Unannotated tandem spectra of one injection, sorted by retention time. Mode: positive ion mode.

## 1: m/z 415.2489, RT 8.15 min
m/z, Intensität
119.038, 100
119.931, 5
126.966, 4
133.021, 11
151.025, 5
228.179, 3
246.930, 6
258.930, 9
276.857, 11
277.897, 4
295.001, 17
340.866, 4
396.924, 18

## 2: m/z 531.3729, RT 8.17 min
m/z, Intensität
158.115, 14
184.022, 12
198.867, 9
220.118, 31
221.022, 9
229.128, 9
235.048, 70
235.967, 21
236.277, 11
237.016, 51
242.961, 46
257.032, 18
260.988, 11
277.012, 14
278.335, 8
306.934, 62
365.867, 18
386.117, 9
395.968, 11
396.975, 61
410.940, 100
415.045, 26
416.866, 10
419.959, 11
455.085, 9
460.054, 30
465.897, 11
468.780, 15
468.984, 23
469.741, 10
484.055, 17
485.158, 8
495.119, 11
504.022, 21
513.108, 16
515.021, 23

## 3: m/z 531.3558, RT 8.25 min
m/z, Intensität
231.118, 23
236.053, 18
237.021, 16
274.959, 32
278.834, 32
279.063, 18
300.897, 49
306.772, 35
345.241, 27
345.940, 30
346.959, 20
356.992, 24
364.843, 61
365.710, 60
372.834, 20
386.436, 18
387.085, 35
393.959, 27
410.942, 47
411.150, 100
419.491, 18
439.959, 26
459.866, 33
461.053, 42
475.117, 48
478.959, 21
486.115, 31
487.960, 26
493.053, 39
493.909, 50
496.120, 42
511.124, 96
511.897, 34
512.804, 53
513.929, 76
514.161, 23

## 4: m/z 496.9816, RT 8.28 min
m/z, Intensität
187.021, 9
212.990, 31
239.958, 17
269.928, 16
281.084, 37
288.935, 74
293.082, 31
321.053, 31
350.865, 13
368.082, 14
371.053, 22
384.240, 27
385.897, 39
389.053, 28
395.087, 7
413.834, 29
415.083, 14
416.110, 53
426.990, 12
438.959, 48
443.125, 15
443.945, 73
450.022, 28
460.084, 36
460.979, 100
461.806, 52
462.749, 41
469.989, 10
476.285, 11
477.207, 34
477.365, 40
479.022, 43
479.833, 14
480.230, 81

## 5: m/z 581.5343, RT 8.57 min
m/z, Intensität
190.990, 6
197.053, 4
225.039, 18
235.022, 5
261.068, 9
270.883, 100
271.950, 25
275.122, 7
293.089, 21
304.928, 5
306.082, 6
327.993, 10
381.116, 5
388.959, 5
391.084, 4
400.928, 4
418.928, 6
422.147, 4
426.085, 5
451.652, 3
451.900, 6
454.897, 10
465.021, 3
505.991, 3
526.897, 4
528.116, 7
533.035, 10
533.340, 5
535.150, 5
536.143, 4
543.368, 5
545.496, 3
561.060, 7
563.163, 24
564.251, 10
571.084, 8

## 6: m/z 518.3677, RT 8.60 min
m/z, Intensität
162.208, 5
175.958, 7
183.994, 86
198.991, 12
208.928, 10
220.866, 22
271.022, 13
293.741, 10
333.023, 6
335.053, 9
337.897, 9
345.296, 7
347.084, 29
368.990, 19
388.959, 7
405.865, 11
407.052, 8
416.241, 9
416.866, 14
428.929, 18
458.241, 13
459.017, 4
460.967, 39
469.928, 10
470.901, 17
471.055, 6
472.929, 9
487.772, 10
489.991, 11
497.333, 9
500.151, 100
500.960, 12
501.186, 8

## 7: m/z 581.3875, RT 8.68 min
m/z, Intensität
182.928, 9
183.959, 4
196.896, 5
211.084, 4
218.991, 5
224.880, 44
251.991, 4
265.116, 5
266.990, 4
270.874, 100
271.865, 11
272.070, 6
276.991, 6
293.111, 31
293.284, 5
295.099, 4
374.938, 5
380.124, 11
413.279, 4
419.023, 6
433.083, 5
468.085, 5
468.897, 8
469.092, 7
471.147, 5
480.014, 18
493.135, 8
515.053, 5
545.173, 6
547.854, 6
548.772, 7
550.022, 6
561.059, 8
563.110, 15
564.278, 14
571.460, 5

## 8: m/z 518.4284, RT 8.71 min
m/z, Intensität
144.865, 3
174.991, 15
183.966, 10
189.928, 8
205.929, 3
216.927, 4
254.866, 6
272.928, 3
279.022, 4
306.896, 4
327.054, 4
347.116, 4
382.959, 6
406.084, 5
456.931, 4
457.282, 5
465.022, 3
472.899, 5
484.147, 5
498.334, 3
500.148, 100
501.186, 13

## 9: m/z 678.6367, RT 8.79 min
m/z, Intensität
278.237, 24
348.919, 38
350.001, 51
351.836, 26
366.660, 17
366.997, 100
371.305, 22
384.897, 17
395.082, 28
421.875, 26
423.329, 25
461.163, 39
464.243, 20
472.983, 22
474.120, 30
477.055, 17
507.975, 17
510.998, 25
521.147, 21
539.022, 55
541.193, 24
546.978, 18
565.107, 47
567.177, 62
581.085, 17
586.178, 37
589.303, 26
623.180, 17
634.132, 22
641.368, 23
654.709, 21
658.288, 56
660.075, 32
660.301, 53
661.176, 25
662.127, 18

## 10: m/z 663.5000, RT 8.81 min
m/z, Intensität
281.053, 8
329.967, 18
347.916, 32
348.978, 15
349.925, 53
350.972, 100
352.041, 12
353.022, 9
368.965, 29
369.943, 10
383.700, 13
386.822, 8
388.286, 10
416.835, 8
495.242, 9
496.199, 15
505.147, 8
505.991, 9
520.157, 15
521.995, 28
535.618, 10
536.204, 9
549.252, 15
551.228, 64
569.959, 12
585.152, 8
605.460, 14
607.236, 42
631.363, 9
642.960, 13
643.246, 14
644.209, 56
645.058, 29
645.285, 46
646.106, 16
647.142, 13

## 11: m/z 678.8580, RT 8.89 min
m/z, Intensität
234.959, 13
274.938, 12
302.011, 14
333.945, 15
335.987, 12
347.914, 10
348.992, 51
350.066, 28
363.871, 12
367.030, 32
370.164, 17
385.453, 16
385.891, 15
387.461, 10
390.041, 16
391.092, 11
423.154, 29
423.455, 21
423.794, 13
464.022, 11
473.986, 47
490.020, 13
492.103, 85
494.093, 13
510.165, 30
520.120, 20
521.131, 17
538.167, 17
539.094, 20
562.876, 12
575.142, 12
624.264, 10
632.190, 17
660.302, 100
661.295, 52
662.278, 17

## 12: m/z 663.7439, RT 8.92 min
m/z, Intensität
268.898, 14
295.084, 13
335.085, 11
341.009, 23
350.868, 41
366.959, 13
375.119, 13
385.055, 17
386.022, 11
404.844, 14
433.209, 14
437.117, 26
486.743, 16
495.085, 18
503.149, 11
514.085, 11
525.084, 11
534.211, 13
535.026, 26
549.366, 24
551.044, 49
551.260, 33
552.171, 56
564.179, 15
578.895, 19
585.491, 11
585.929, 34
607.352, 100
608.369, 52
618.209, 16
623.025, 11
628.084, 14
644.387, 40
645.110, 37
645.324, 33
646.999, 14

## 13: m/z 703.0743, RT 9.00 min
m/z, Intensität
199.241, 3
293.083, 5
390.866, 7
392.840, 4
400.242, 6
501.012, 100
501.948, 17
603.104, 4
639.257, 3
673.336, 3
682.519, 6
683.138, 7
683.437, 6
683.613, 4
684.399, 4
685.162, 28
686.181, 7

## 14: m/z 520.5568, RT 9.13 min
m/z, Intensität
183.987, 100
502.174, 69
503.189, 18

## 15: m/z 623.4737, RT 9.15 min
m/z, Intensität
329.834, 13
336.178, 13
336.834, 20
346.920, 34
369.044, 23
374.945, 12
381.053, 18
385.085, 16
392.148, 29
403.053, 22
423.004, 100
423.948, 48
430.992, 40
435.053, 26
456.178, 36
458.960, 13
474.990, 23
477.134, 19
478.032, 26
484.007, 13
484.193, 22
494.961, 12
509.180, 25
551.123, 45
569.128, 95
570.121, 30
577.097, 12
587.241, 12
588.179, 12
601.740, 15
603.008, 31
603.318, 28
604.047, 70
605.282, 40
606.142, 60
621.520, 20

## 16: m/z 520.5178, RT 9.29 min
m/z, Intensität
183.964, 55
226.186, 4
345.960, 4
502.184, 100
503.200, 41

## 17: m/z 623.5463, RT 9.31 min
m/z, Intensität
262.915, 7
298.980, 10
347.991, 7
348.995, 100
353.147, 7
381.116, 6
419.017, 60
422.897, 10
467.968, 7
468.924, 66
475.335, 11
499.240, 5
510.178, 7
513.928, 6
532.115, 9
534.178, 6
535.111, 5
541.186, 6
551.146, 7
558.461, 6
569.085, 8
570.084, 5
576.118, 6
580.788, 12
585.116, 10
588.392, 6
593.142, 13
599.342, 5
603.144, 8
603.424, 8
604.209, 8
605.192, 11
605.713, 7
605.949, 7
606.278, 34
621.441, 46

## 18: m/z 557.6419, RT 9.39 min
m/z, Intensität
175.072, 7
183.011, 7
228.995, 5
237.027, 7
239.081, 9
267.103, 6
277.145, 7
279.081, 8
291.096, 6
311.070, 8
313.170, 6
323.168, 5
331.083, 5
355.193, 5
369.205, 6
379.239, 6
393.207, 5
401.201, 13
405.140, 9
409.139, 6
415.213, 6
423.149, 13
433.117, 5
437.119, 6
446.074, 5
451.186, 6
459.183, 7
473.157, 5
487.172, 9
503.132, 17
503.312, 8
504.312, 20
521.360, 100
522.297, 27
539.352, 90
540.327, 18

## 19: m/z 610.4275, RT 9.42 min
m/z, Intensität
223.934, 10
275.984, 8
328.047, 12
329.974, 20
330.985, 8
331.965, 100
332.938, 32
333.991, 6
354.650, 8
376.960, 7
391.991, 6
408.075, 7
410.178, 6
428.006, 13
454.075, 7
465.054, 7
467.090, 9
469.087, 6
478.112, 8
493.099, 7
496.989, 7
499.048, 9
513.113, 6
525.048, 8
537.110, 12
538.166, 17
538.949, 13
539.235, 7
550.096, 7
551.276, 10
564.210, 8
565.150, 8
590.112, 11
590.405, 7
592.161, 6
593.413, 6

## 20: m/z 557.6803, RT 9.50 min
m/z, Intensität
199.053, 34
269.053, 45
294.272, 24
295.209, 18
313.146, 21
326.986, 23
330.208, 9
334.895, 6
338.083, 8
396.178, 27
407.116, 7
411.209, 37
441.897, 36
445.116, 13
459.086, 4
483.929, 30
494.272, 33
501.857, 17
511.365, 25
513.022, 15
521.151, 55
521.307, 22
521.959, 14
522.396, 8
529.491, 58
530.085, 9
530.899, 37
537.881, 10
538.858, 85
539.363, 100
540.124, 47
551.367, 40

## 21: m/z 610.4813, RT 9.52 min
m/z, Intensität
223.147, 31
297.272, 58
300.834, 61
301.153, 34
332.016, 72
338.958, 18
342.927, 13
353.022, 38
393.896, 14
397.333, 16
414.147, 28
454.115, 18
458.991, 14
461.147, 18
467.866, 20
470.959, 16
475.115, 20
481.895, 11
496.021, 12
498.147, 51
506.147, 43
510.147, 41
522.210, 39
539.177, 10
545.711, 100
546.122, 23
563.868, 25
566.210, 60
573.179, 36
579.179, 26
590.243, 20
591.330, 55
592.178, 24
593.241, 36
593.442, 13
593.989, 12

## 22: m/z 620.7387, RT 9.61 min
m/z, Intensität
277.070, 12
298.998, 3
321.021, 8
491.121, 21
492.057, 4
515.256, 4
516.126, 3
602.314, 6
603.294, 100
604.247, 19

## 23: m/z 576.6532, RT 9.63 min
m/z, Intensität
233.038, 3
277.005, 12
306.116, 3
339.960, 5
446.990, 20
493.929, 3
516.366, 3
538.053, 4
540.490, 3
556.432, 3
558.731, 8
559.231, 100
560.345, 14

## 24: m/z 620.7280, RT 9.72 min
m/z, Intensität
209.178, 7
220.772, 5
233.233, 5
234.865, 5
258.959, 6
277.035, 27
298.903, 9
303.078, 5
321.057, 11
326.741, 7
345.959, 8
358.836, 12
402.959, 9
403.931, 5
453.081, 6
467.209, 5
472.241, 5
491.018, 5
499.233, 19
503.242, 7
506.773, 6
507.160, 11
548.178, 9
559.348, 7
562.460, 5
582.303, 7
585.152, 5
588.199, 9
596.053, 6
600.195, 5
600.429, 6
601.392, 12
602.070, 5
602.322, 9
603.331, 100
604.318, 13

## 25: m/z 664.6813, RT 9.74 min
m/z, Intensität
299.070, 10
318.076, 16
320.836, 8
332.007, 9
332.863, 13
336.000, 54
353.075, 10
354.053, 9
370.924, 19
399.678, 11
409.996, 8
426.116, 16
440.929, 10
462.960, 13
465.340, 8
507.428, 14
543.194, 20
549.212, 11
551.129, 44
552.239, 22
553.100, 22
561.283, 8
603.110, 17
607.291, 100
608.371, 13
609.413, 10
632.351, 13
644.176, 11
644.470, 17
645.490, 24
645.912, 12
646.303, 20
647.299, 61
647.835, 14
648.242, 23
648.388, 11

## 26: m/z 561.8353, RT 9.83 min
m/z, Intensität
217.007, 9
287.119, 10
291.157, 9
305.106, 10
307.142, 17
311.150, 12
316.013, 8
320.200, 11
363.168, 8
385.241, 14
399.128, 12
403.204, 9
413.234, 36
414.127, 20
417.184, 24
419.261, 25
427.109, 8
431.211, 82
432.221, 28
433.185, 29
435.147, 14
441.147, 11
445.230, 31
446.295, 11
447.115, 8
448.195, 10
449.177, 29
450.176, 8
459.371, 8
464.323, 8
507.328, 14
508.298, 8
525.342, 92
526.379, 49
543.377, 100
544.457, 31

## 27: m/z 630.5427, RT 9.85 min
m/z, Intensität
211.865, 10
303.925, 14
305.894, 22
306.959, 9
324.267, 9
332.001, 20
332.970, 10
333.993, 69
335.009, 14
343.901, 99
344.931, 11
349.936, 14
350.987, 28
351.936, 8
359.897, 100
360.895, 21
404.917, 29
414.854, 14
415.771, 9
415.992, 9
417.903, 31
418.879, 16
434.066, 21
443.922, 33
459.893, 13
461.851, 72
461.974, 17
463.045, 27
517.059, 19
526.053, 9
528.084, 19
556.094, 18
557.097, 16
611.322, 11
612.226, 16
613.235, 86

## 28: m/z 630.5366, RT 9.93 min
m/z, Intensität
224.866, 4
333.901, 5
349.939, 7
356.928, 3
359.936, 5
417.960, 3
443.803, 4
461.891, 6
515.068, 11
517.002, 100
518.049, 36
528.018, 5
532.240, 4
540.086, 6
555.974, 5
569.459, 4
612.442, 6
613.280, 17

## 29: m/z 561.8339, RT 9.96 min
m/z, Intensität
180.022, 34
193.053, 37
247.022, 21
258.116, 22
287.000, 21
293.053, 41
301.053, 30
385.166, 46
389.866, 35
394.930, 27
399.100, 37
402.899, 26
412.272, 25
413.147, 52
429.148, 34
431.334, 24
432.296, 27
433.956, 22
445.178, 22
446.400, 22
447.301, 45
449.177, 68
464.337, 33
479.010, 28
505.303, 24
525.298, 100
525.773, 40
526.454, 24
536.451, 29
538.990, 33
541.492, 25
541.963, 36
543.255, 29
543.471, 52
544.466, 78
545.115, 24

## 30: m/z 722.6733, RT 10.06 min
m/z, Intensität
235.001, 3
246.936, 3
264.754, 3
289.068, 6
291.059, 17
309.050, 4
334.847, 6
335.104, 9
353.074, 6
427.030, 3
447.100, 4
469.081, 4
485.195, 5
492.082, 5
497.866, 4
579.219, 4
611.023, 4
617.334, 5
641.534, 3
661.371, 12
687.476, 5
703.900, 4
704.189, 4
705.373, 100
705.992, 9
706.302, 16

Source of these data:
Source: Fungi
Acquired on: amaZon X
Study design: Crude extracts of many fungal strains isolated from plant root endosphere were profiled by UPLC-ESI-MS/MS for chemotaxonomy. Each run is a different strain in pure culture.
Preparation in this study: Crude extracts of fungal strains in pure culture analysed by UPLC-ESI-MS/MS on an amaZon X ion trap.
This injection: method: UPLC-ESI-MS/MS, amaZon X; setting: root endosphere isolate; material: crude extract of pure fungal culture
Title: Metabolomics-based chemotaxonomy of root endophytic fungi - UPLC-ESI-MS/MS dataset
